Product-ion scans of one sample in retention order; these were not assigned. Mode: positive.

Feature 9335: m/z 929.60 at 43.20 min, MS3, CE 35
816.528 100; 901.525 999.

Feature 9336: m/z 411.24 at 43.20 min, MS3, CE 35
201.189 81; 211.155 85; 280.293 164; 298.181 481; 324.302 90; 326.199 88; 348.224 60; 366.398 60; 381.296 41; 383.250 999; 393.291 682.

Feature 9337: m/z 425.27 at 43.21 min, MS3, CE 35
215.108 999.

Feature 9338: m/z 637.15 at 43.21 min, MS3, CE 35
344.167 66; 443.287 96; 469.775 62; 496.349 146; 555.420 200; 556.355 53; 571.807 65; 578.894 54; 580.523 999; 587.641 124; 610.446 57; 614.613 120; 623.179 703; 628.278 205.

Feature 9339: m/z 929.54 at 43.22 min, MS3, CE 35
901.596 999.

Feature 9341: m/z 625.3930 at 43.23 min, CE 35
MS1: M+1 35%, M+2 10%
215.117 239; 269.136 60; 298.108 113; 383.249 329; 393.219 82; 411.206 999; 425.244 822; 508.341 43; 607.396 257.

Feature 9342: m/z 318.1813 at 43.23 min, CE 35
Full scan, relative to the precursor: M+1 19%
301.151 999.

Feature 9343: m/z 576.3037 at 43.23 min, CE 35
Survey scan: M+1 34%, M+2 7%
227.132 103; 277.133 238; 280.190 58; 298.184 305; 374.159 77; 390.083 105; 408.201 46; 417.240 305; 418.311 106; 427.330 84; 445.213 999; 446.321 218; 505.267 221; 506.314 55; 530.398 74; 540.420 55; 558.287 281; 559.251 102.

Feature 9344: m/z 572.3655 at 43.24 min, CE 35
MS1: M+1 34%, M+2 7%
213.094 88; 229.130 201; 243.157 121; 261.198 88; 312.181 182; 342.202 78; 359.339 46; 360.278 403; 413.313 93; 441.177 999; 455.229 58; 526.309 89; 553.490 51; 554.375 339.

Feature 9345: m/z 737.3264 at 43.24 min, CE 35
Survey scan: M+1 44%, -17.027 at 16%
334.120 106; 359.032 178; 413.242 81; 430.407 132; 458.224 325; 460.194 103; 488.109 164; 506.230 369; 559.295 106; 560.311 128; 577.272 471; 587.289 165; 603.312 101; 605.245 843; 638.199 159; 702.142 143; 719.538 351; 720.454 999.

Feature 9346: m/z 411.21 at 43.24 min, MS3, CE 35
201.058 49; 211.054 92; 280.195 167; 298.146 486; 324.165 45; 326.239 127; 381.239 59; 383.288 999; 393.324 881.

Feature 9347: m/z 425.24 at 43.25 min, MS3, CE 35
215.096 999.

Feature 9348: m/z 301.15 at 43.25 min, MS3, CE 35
129.987 331; 144.030 692; 169.940 470; 172.030 45; 186.019 57; 187.038 69; 188.114 101; 205.060 53; 217.100 128; 228.195 60; 255.104 356; 259.236 166; 273.095 999; 283.208 68.

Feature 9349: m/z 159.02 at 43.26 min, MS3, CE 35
129.962 95; 132.124 999; 141.993 225.

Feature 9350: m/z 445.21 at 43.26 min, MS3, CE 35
169.104 56; 199.119 60; 227.139 231; 231.203 83; 259.111 52; 277.169 574; 280.224 249; 298.208 66; 330.315 53; 374.161 212; 376.139 101; 399.131 65; 417.251 999; 427.379 229.

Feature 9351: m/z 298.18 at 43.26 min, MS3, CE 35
141.021 301; 151.027 98; 169.047 999; 182.877 122; 201.083 360; 227.126 310; 229.203 41; 270.208 385; 280.185 741.

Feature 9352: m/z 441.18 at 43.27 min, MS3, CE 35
185.095 56; 211.154 49; 213.088 254; 229.103 253; 267.084 52; 294.233 77; 296.997 58; 312.148 260; 324.145 99; 328.161 339; 342.203 718; 370.212 72; 378.316 120; 395.091 66; 396.131 95; 413.217 999; 423.372 133.

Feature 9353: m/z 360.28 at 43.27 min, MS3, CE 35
201.039 128; 229.039 999; 342.124 59.

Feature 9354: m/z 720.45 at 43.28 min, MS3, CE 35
359.273 120; 428.354 124; 449.184 125; 458.307 134; 506.388 71; 547.477 100; 558.280 117; 573.311 75; 575.179 635; 603.248 999; 605.462 105; 621.268 287; 647.363 77; 657.426 111; 674.302 183; 675.297 73; 692.350 392; 702.383 527.

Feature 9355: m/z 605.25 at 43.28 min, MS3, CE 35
306.043 134; 334.203 294; 341.163 99; 359.063 56; 388.405 86; 419.068 72; 419.673 60; 433.101 190; 451.347 145; 460.251 153; 488.156 165; 506.146 482; 530.262 78; 559.338 367; 560.355 202; 577.426 917; 587.389 999; 588.303 314.

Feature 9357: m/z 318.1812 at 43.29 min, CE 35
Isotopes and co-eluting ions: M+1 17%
301.174 999.

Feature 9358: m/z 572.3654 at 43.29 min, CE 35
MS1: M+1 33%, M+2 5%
213.108 91; 229.045 206; 243.048 108; 261.040 115; 267.223 53; 312.124 153; 342.254 73; 360.099 447; 413.173 133; 440.342 55; 441.220 999; 455.227 52; 526.438 62; 553.472 59; 554.348 343.

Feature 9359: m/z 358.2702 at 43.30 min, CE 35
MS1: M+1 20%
199.075 117; 227.010 999.

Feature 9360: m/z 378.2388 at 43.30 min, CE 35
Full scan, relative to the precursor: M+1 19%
185.019 172; 212.991 999.

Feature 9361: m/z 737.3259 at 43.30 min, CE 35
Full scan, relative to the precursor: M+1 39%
334.182 143; 359.264 184; 430.217 137; 458.318 328; 488.213 133; 506.182 455; 559.447 167; 560.279 144; 575.305 91; 577.260 412; 587.273 191; 603.218 88; 605.344 925; 638.207 170; 692.207 89; 702.405 132; 719.556 334; 720.359 999.

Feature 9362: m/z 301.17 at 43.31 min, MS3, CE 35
129.940 362; 143.991 628; 170.026 417; 172.064 55; 187.059 57; 188.073 114; 198.040 46; 205.137 51; 217.027 162; 228.150 57; 255.188 423; 259.192 175; 273.182 999; 283.196 68.

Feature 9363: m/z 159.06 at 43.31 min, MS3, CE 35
94.719 100; 132.069 999; 142.035 77.

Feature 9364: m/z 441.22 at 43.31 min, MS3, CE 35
185.170 52; 211.148 72; 213.132 247; 229.148 343; 312.134 230; 324.083 118; 328.169 174; 342.163 537; 370.252 79; 378.164 97; 394.999 93; 396.012 66; 413.272 999; 423.246 162.

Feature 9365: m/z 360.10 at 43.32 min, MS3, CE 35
201.092 59; 229.086 999; 342.233 53.

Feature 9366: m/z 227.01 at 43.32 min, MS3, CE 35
199.045 999.

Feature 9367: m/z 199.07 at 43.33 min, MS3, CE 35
86.013 999; 114.089 226.

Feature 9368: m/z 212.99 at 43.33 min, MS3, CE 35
185.040 999.

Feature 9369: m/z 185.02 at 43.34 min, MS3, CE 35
71.936 133; 86.016 999; 155.288 55; 156.457 65; 157.088 61.

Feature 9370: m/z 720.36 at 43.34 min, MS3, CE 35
341.007 174; 359.267 143; 412.142 136; 456.411 159; 458.093 172; 503.462 150; 558.372 136; 575.202 887; 586.850 110; 603.264 999; 605.436 216; 621.229 552; 629.337 116; 675.496 158; 684.446 160; 692.384 473; 702.245 523; 703.164 111.

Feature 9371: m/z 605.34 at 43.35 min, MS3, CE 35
289.231 124; 306.290 182; 334.216 334; 359.101 72; 362.090 65; 419.324 99; 433.254 115; 460.346 174; 488.292 201; 490.373 93; 506.228 425; 530.263 81; 559.241 419; 560.361 211; 561.444 227; 577.287 999; 587.359 718; 588.470 489.

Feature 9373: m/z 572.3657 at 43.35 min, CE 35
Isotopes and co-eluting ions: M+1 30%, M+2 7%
213.171 95; 229.080 192; 243.158 99; 261.098 107; 312.104 145; 342.296 62; 360.321 367; 413.230 107; 441.313 999; 455.110 51; 526.387 66; 554.276 358.

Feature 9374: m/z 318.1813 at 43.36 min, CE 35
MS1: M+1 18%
301.116 999.

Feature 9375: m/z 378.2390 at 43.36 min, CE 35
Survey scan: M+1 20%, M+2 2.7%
185.110 187; 213.028 999.

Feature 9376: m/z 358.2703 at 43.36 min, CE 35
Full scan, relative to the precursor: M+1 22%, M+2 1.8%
199.090 119; 227.040 999.

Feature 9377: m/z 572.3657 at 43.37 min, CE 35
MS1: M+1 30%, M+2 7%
213.060 92; 229.070 175; 243.157 115; 261.106 123; 312.172 151; 342.152 53; 360.223 413; 361.295 52; 413.271 92; 441.263 999; 442.293 189; 455.201 41; 526.338 59; 554.307 364; 555.360 85.

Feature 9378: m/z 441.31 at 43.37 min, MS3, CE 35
211.053 45; 213.075 235; 229.138 226; 267.176 47; 294.364 105; 312.220 191; 324.198 70; 328.151 307; 341.611 85; 342.262 478; 370.269 71; 378.192 140; 395.023 73; 396.215 41; 413.209 999; 423.271 270.

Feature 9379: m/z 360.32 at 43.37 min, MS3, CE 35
201.131 73; 229.013 999.

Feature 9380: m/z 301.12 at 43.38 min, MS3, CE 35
130.050 360; 144.063 765; 169.987 499; 172.064 69; 186.080 45; 187.100 69; 188.121 125; 198.208 62; 205.174 65; 217.099 175; 228.265 57; 255.130 502; 259.156 164; 273.129 999; 283.152 63.

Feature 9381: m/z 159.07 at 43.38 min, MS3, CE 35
128.749 183; 129.896 144; 132.105 999; 142.070 298.

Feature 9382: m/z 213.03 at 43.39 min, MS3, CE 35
185.142 999.

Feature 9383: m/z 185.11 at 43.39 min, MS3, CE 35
72.042 94; 86.052 999; 156.743 157.

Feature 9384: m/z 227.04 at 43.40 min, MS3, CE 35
199.053 999.

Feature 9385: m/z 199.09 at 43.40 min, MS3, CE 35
86.007 999; 113.903 246; 170.851 72.

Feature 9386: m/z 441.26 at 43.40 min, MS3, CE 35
185.031 44; 211.074 55; 213.135 156; 229.190 231; 294.251 64; 312.228 193; 324.093 117; 328.086 194; 342.211 407; 370.168 95; 378.283 88; 394.999 67; 396.090 44; 413.292 999; 423.255 147.

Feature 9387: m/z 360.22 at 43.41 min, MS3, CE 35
201.106 74; 229.116 999; 342.116 49.

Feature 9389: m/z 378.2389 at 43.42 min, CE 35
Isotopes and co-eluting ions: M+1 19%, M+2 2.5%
185.059 175; 213.018 999.

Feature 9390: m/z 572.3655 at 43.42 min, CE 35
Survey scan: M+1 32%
213.074 85; 229.054 170; 243.157 112; 261.081 127; 312.171 147; 342.089 63; 360.175 381; 361.227 61; 413.235 110; 441.207 999; 442.323 236; 455.228 51; 526.275 55; 554.302 415; 555.244 100.

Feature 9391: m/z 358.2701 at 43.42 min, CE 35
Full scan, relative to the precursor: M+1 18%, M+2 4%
199.156 122; 227.032 999.

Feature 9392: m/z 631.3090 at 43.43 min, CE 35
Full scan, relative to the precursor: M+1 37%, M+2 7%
227.136 40; 431.245 999; 613.368 50.

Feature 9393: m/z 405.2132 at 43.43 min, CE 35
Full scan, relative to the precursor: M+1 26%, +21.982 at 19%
246.113 71; 274.075 999; 387.219 44.

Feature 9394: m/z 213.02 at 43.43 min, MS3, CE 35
185.024 999.

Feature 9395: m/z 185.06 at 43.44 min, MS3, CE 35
71.937 198; 85.982 999; 99.744 53; 156.888 115.

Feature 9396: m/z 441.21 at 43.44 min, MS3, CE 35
185.199 57; 211.202 41; 213.103 202; 229.181 243; 312.203 240; 324.122 86; 328.139 209; 342.108 372; 370.156 53; 378.114 74; 395.069 76; 396.279 56; 413.209 999; 423.263 121.

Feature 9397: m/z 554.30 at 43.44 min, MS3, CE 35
213.166 96; 225.459 61; 312.057 53; 342.053 486; 377.990 242; 397.180 42; 408.984 58; 423.073 238; 425.453 86; 437.159 508; 441.320 999; 455.278 795; 469.372 70; 508.167 105; 509.222 237; 526.405 755; 536.318 692.

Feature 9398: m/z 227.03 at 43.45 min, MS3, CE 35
199.103 999.

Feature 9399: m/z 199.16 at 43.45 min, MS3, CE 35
69.044 85; 85.933 999; 114.087 67.

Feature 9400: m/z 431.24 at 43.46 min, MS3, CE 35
199.112 250; 227.034 999; 316.232 84; 334.274 101; 413.212 124.

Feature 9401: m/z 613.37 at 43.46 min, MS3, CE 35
369.232 100; 409.128 254; 413.188 190; 540.927 98; 550.569 140; 567.263 69; 584.429 103; 585.591 215; 595.200 999.

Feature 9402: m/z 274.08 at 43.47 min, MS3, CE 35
187.102 446; 229.157 194; 246.099 999; 256.147 168.

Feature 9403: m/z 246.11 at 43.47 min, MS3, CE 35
106.899 77; 114.944 213; 128.816 108; 132.027 999; 173.888 68; 183.179 85; 227.881 79; 228.959 303.

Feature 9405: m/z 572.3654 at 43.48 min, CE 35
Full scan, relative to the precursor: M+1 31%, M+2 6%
213.042 86; 229.129 178; 243.147 121; 261.111 127; 267.185 42; 312.104 166; 342.105 59; 360.201 412; 361.225 73; 413.222 115; 441.222 999; 442.284 219; 455.304 49; 526.280 62; 554.281 347; 555.291 103.

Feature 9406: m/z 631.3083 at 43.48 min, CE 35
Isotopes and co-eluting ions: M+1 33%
227.098 43; 427.181 42; 431.241 999.

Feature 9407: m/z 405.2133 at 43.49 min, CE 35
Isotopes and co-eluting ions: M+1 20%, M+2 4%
246.199 44; 274.035 999; 387.168 47.

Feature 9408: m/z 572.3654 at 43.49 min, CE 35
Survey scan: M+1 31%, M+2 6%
213.052 59; 229.046 140; 230.191 85; 243.090 80; 244.185 58; 261.131 97; 262.238 63; 312.144 100; 313.157 121; 360.150 197; 361.169 291; 414.280 103; 441.228 308; 442.209 999; 443.314 199; 527.393 55; 555.292 499; 556.372 124.

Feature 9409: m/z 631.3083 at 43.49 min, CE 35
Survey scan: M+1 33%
227.074 49; 427.331 52; 431.243 918; 432.315 999; 613.265 42; 614.344 73.

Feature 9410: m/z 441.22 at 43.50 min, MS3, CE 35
185.114 85; 211.042 49; 213.090 208; 229.154 260; 267.109 40; 294.361 82; 312.085 249; 324.166 83; 328.176 268; 342.079 433; 370.242 66; 378.121 91; 395.073 96; 413.305 999; 423.216 129.

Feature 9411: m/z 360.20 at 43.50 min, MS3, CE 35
201.098 70; 229.115 999.

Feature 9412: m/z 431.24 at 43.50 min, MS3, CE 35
199.138 265; 205.019 41; 227.005 999; 316.069 105; 334.243 65; 413.172 129.

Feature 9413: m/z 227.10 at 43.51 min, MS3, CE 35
70.268 41; 199.059 999.

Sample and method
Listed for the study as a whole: food metagenome, blank sample
Instrument: LTQ-FT (Thermo Fisher Scientific)
This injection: food: Natto; organism: food metagenome
Project: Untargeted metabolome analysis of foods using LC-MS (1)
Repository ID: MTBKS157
